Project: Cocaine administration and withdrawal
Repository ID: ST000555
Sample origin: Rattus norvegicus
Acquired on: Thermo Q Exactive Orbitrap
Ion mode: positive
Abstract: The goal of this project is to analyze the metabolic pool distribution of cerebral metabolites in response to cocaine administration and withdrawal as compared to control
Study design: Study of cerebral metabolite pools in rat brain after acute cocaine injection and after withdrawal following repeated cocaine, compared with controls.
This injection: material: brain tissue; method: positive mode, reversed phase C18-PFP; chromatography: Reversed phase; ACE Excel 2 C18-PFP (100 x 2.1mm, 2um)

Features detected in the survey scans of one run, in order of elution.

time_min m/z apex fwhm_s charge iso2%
5.44 502.3 1.9e5 2 1 -
5.44 399.4 2.7e5 2 1 12
5.44 520.5 2.0e5 2 - -
5.45 394.2 7.2e5 2 1 4
5.45 478.3 2.6e5 2 1 -
5.45 500.3 1.4e5 2 - -
5.45 377.4 1.2e5 2 - -
5.46 522.3 1.1e7 2 1 6
5.46 527.5 3.2e6 2 1 7
5.46 504.6 4.1e5 3 - -
5.46 281.3 1.5e5 2 - -
5.46 505.2 2.7e6 2 1 7
5.46 564.1 1.9e5 3 1 -
5.47 369.5 1.3e5 4 - -
5.47 370.2 9.4e5 2 1 -
5.47 375.4 3.4e5 2 1 -
5.51 346.2 6.1e5 2 1 -
5.51 496.4 2.7e5 2 1 -
5.51 351.3 2.4e5 2 1 -
5.51 642.3 1.5e5 2 1 15
5.51 420.2 1.3e5 2 1 -
5.53 401.4 5.4e5 2 1 8
5.53 396.2 1.5e6 2 1 4
5.53 379.3 1.7e5 2 1 -
5.54 594.3 8.8e6 2 1 7
5.54 522.4 7.7e5 2 1 9
5.54 576.6 2.5e5 2 - -
5.55 599.5 3.2e6 2 1 8
5.55 577.2 1.3e6 2 1 9
5.55 480.3 7.3e5 2 1 7
5.55 320.2 4.2e5 2 1 -
5.55 544.4 2.1e5 2 1 -
5.55 502.4 1.8e5 2 1 -
5.55 303.3 1.5e5 2 1 -
5.55 959.1 1.3e5 2 1 -
5.55 372.2 1.1e6 2 1 -
5.55 325.3 2.7e5 2 1 -
5.55 730.4 2.3e5 3 - -
5.55 355.2 1.6e5 2 1 -
5.56 377.4 5.2e5 2 1 -
5.56 729.5 1.2e5 2 - -
5.57 422.2 2.1e5 2 1 11
5.57 427.4 1.9e5 2 1 -
5.58 296.2 1.8e5 2 1 10
5.58 335.2 1.4e5 3 1 -
5.58 301.3 1.3e5 2 1 -
5.60 456.3 1.5e5 3 1 18
5.60 398.2 2.0e5 3 1 -
5.62 351.3 3.5e5 2 1 -
5.62 346.2 2.1e5 3 - -
5.62 403.4 2.0e5 3 1 -
5.62 342.9 1.8e5 3 - -
5.63 666.4 4.5e6 2 1 9
5.63 671.6 1.8e6 2 1 10
5.63 649.2 6.2e5 2 1 12
5.63 648.5 1.5e5 2 - -
5.64 353.4 3.8e5 2 1 -
5.65 327.3 5.0e5 3 1 -
5.65 322.2 4.2e5 2 1 6
5.65 305.3 2.9e5 2 1 6
5.66 708.6 1.3e5 5 1 -
5.68 374.1 3.2e6 2 1 4
5.68 357.2 6.6e5 2 1 -
5.68 734.6 2.8e6 2 - -
5.68 379.3 1.7e6 3 1 4
5.68 735.9 7.0e5 2 1 11
5.69 348.2 4.2e5 2 1 -
5.69 331.3 1.4e5 2 - -
5.70 353.3 3.9e5 2 1 -
5.70 337.3 1.7e5 3 - -
5.73 738.4 9.7e5 2 1 10
5.73 378.3 2.5e5 2 - -
5.73 743.7 2.3e5 3 1 14
5.75 198.9 1.7e5 8 - -
5.82 167.2 1.5e5 21 - -
5.82 810.4 2.7e5 2 1 19
5.82 355.4 1.4e5 3 1 -
5.83 369.4 1.6e5 15 - -
5.84 608.4 1.4e5 6 - -
5.84 621.0 1.7e5 4 1 -
5.84 413.4 1.5e5 3 - -
5.84 690.1 1.5e5 8 1 -
5.84 820.4 1.4e5 14 1 30
5.84 642.2 1.3e5 6 1 25
5.84 610.2 1.2e5 5 1 -
5.85 391.1 2.0e5 3 1 -
5.85 621.3 1.2e5 4 1 -
5.86 376.2 1.1e6 2 1 -
5.86 381.4 1.0e6 2 1 5
5.87 738.8 7.9e5 2 1 10
5.87 359.2 3.6e5 2 1 -
5.87 388.1 2.5e5 2 1 -
5.87 375.5 2.1e5 3 - -
5.87 371.0 2.0e5 4 1 -
5.93 417.4 7.0e5 4 1 5
5.94 811.0 8.0e6 3 1 12
5.94 411.7 9.7e5 3 1 -
5.94 808.8 2.6e5 4 - -
5.94 619.5 1.8e5 2 - -
5.94 409.9 1.4e5 2 - -
